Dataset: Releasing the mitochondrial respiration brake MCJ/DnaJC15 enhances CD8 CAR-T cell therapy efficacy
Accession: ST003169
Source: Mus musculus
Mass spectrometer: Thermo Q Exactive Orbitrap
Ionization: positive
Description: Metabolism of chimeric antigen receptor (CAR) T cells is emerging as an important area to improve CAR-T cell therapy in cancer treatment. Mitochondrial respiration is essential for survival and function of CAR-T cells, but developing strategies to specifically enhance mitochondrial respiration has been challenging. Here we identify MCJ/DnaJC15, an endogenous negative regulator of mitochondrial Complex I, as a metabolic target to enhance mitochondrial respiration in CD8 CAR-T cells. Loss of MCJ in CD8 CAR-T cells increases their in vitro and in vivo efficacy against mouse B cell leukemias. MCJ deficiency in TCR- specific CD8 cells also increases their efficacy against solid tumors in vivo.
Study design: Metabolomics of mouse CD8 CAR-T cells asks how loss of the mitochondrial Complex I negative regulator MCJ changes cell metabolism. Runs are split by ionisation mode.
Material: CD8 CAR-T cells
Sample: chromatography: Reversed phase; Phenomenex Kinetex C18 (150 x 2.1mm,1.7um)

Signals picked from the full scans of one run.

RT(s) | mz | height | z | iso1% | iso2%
36 | 204.045 | 2.2e6 | - | - | -
36 | 326.927 | 1.9e6 | - | - | -
36 | 437.904 | 1.9e6 | - | - | -
36 | 287.461 | 1.8e6 | - | - | -
36 | 388.925 | 1.8e6 | - | - | -
36 | 460.907 | 1.8e6 | - | - | -
36 | 266.948 | 1.8e6 | - | - | -
36 | 550.900 | 1.7e6 | - | - | -
36 | 370.443 | 1.7e6 | - | - | -
36 | 268.967 | 1.6e6 | - | - | -
36 | 245.977 | 1.6e6 | - | - | -
36 | 532.889 | 1.6e6 | - | - | -
36 | 522.905 | 1.4e6 | - | - | -
36 | 200.766 | 1.4e6 | - | - | -
36 | 305.943 | 1.3e6 | - | - | -
36 | 305.956 | 1.3e6 | - | - | -
36 | 536.902 | 1.3e6 | - | - | -
37 | 143.040 | 2.3e8 | 1 | 5 | 3
37 | 250.956 | 6.5e7 | 1 | 4 | 2
37 | 172.019 | 4.2e7 | 1 | 5 | -
37 | 356.941 | 2.4e7 | 1 | 7 | 6
37 | 171.035 | 1.9e7 | 1 | 6 | 17
37 | 125.003 | 1.4e7 | - | - | -
37 | 264.459 | 9.1e6 | - | - | -
37 | 384.936 | 8.5e6 | 1 | 8 | 11
37 | 240.985 | 7.6e6 | - | - | -
37 | 259.466 | 6.8e6 | - | - | -
37 | 317.451 | 5.4e6 | 2 | 21 | -
37 | 338.930 | 4.7e6 | - | - | -
37 | 361.438 | 4.2e6 | - | - | -
37 | 326.456 | 3.9e6 | - | - | -
37 | 263.988 | 2.8e6 | - | - | -
37 | 162.045 | 2.8e6 | - | - | -
37 | 407.952 | 2.7e6 | - | - | -
37 | 405.425 | 2.6e6 | - | - | -
37 | 382.422 | 2.3e6 | - | - | -
37 | 152.998 | 2.2e6 | - | - | -
37 | 162.034 | 2.0e6 | - | - | -
37 | 97.008 | 2.0e6 | - | - | -
37 | 282.940 | 2.0e6 | - | - | -
37 | 398.909 | 2.0e6 | - | - | -
37 | 312.459 | 1.9e6 | - | - | -
37 | 363.928 | 1.5e6 | - | - | -
37 | 488.902 | 1.5e6 | - | - | -
37 | 264.972 | 1.4e6 | - | - | -
37 | 423.907 | 1.4e6 | - | - | -
37 | 193.029 | 1.4e6 | - | - | -
37 | 333.443 | 1.4e6 | - | - | -
37 | 216.045 | 1.4e6 | - | - | -
37 | 273.935 | 1.2e6 | - | - | -
37 | 375.907 | 1.2e6 | - | - | -
37 | 345.446 | 1.2e6 | - | - | -
37 | 130.008 | 2.7e8 | 1 | 3 | 2
37 | 176.013 | 1.4e8 | 1 | 5 | 1
37 | 222.961 | 1.2e8 | - | - | -
37 | 199.029 | 4.0e7 | 1 | 7 | -
37 | 194.966 | 3.5e7 | 1 | 2 | -
37 | 462.926 | 1.4e7 | 1 | 11 | 8
37 | 175.018 | 1.3e7 | - | - | -
37 | 402.946 | 9.1e6 | 1 | 9 | -
37 | 144.024 | 7.4e6 | - | - | -
37 | 150.521 | 5.8e6 | - | - | -
37 | 490.920 | 5.4e6 | - | - | -
37 | 161.050 | 5.1e6 | - | - | -
37 | 303.454 | 3.7e6 | - | - | -
37 | 261.969 | 3.7e6 | - | - | -
37 | 160.055 | 3.6e6 | - | - | -
37 | 147.023 | 2.5e6 | - | - | -
37 | 163.018 | 2.3e6 | - | - | -
37 | 299.449 | 2.3e6 | - | - | -
37 | 203.086 | 2.2e6 | - | - | -
37 | 236.977 | 2.1e6 | - | - | -
37 | 235.993 | 1.9e6 | - | - | -
37 | 224.965 | 1.9e6 | - | - | -
37 | 121.008 | 1.8e6 | - | - | -
37 | 187.993 | 1.6e6 | - | - | -
37 | 421.912 | 1.6e6 | - | - | -
37 | 144.037 | 1.6e6 | - | - | -
37 | 275.953 | 1.5e6 | - | - | -
37 | 474.904 | 1.5e6 | - | - | -
37 | 402.923 | 1.5e6 | - | - | -
37 | 141.516 | 1.4e6 | - | - | -
37 | 296.960 | 1.4e6 | - | - | -
37 | 204.950 | 1.4e6 | - | - | -
37 | 149.014 | 1.4e6 | - | - | -
37 | 377.430 | 1.3e6 | - | - | -
37 | 206.474 | 1.3e6 | - | - | -
37 | 392.962 | 1.3e6 | - | - | -
37 | 405.896 | 1.3e6 | - | - | -
37 | 204.969 | 1.3e6 | - | - | -
37 | 476.899 | 1.2e6 | - | - | -
37 | 166.029 | 1.2e6 | - | - | -
37 | 119.040 | 1.2e6 | - | - | -
37 | 325.426 | 1.2e6 | - | - | -
37 | 290.444 | 1.2e6 | - | - | -
37 | 90.526 | 1.3e7 | - | - | -
37 | 274.932 | 7.3e6 | - | - | -
37 | 202.078 | 7.2e6 | - | - | -
37 | 81.521 | 6.8e6 | - | - | -
37 | 302.927 | 6.1e6 | - | - | -
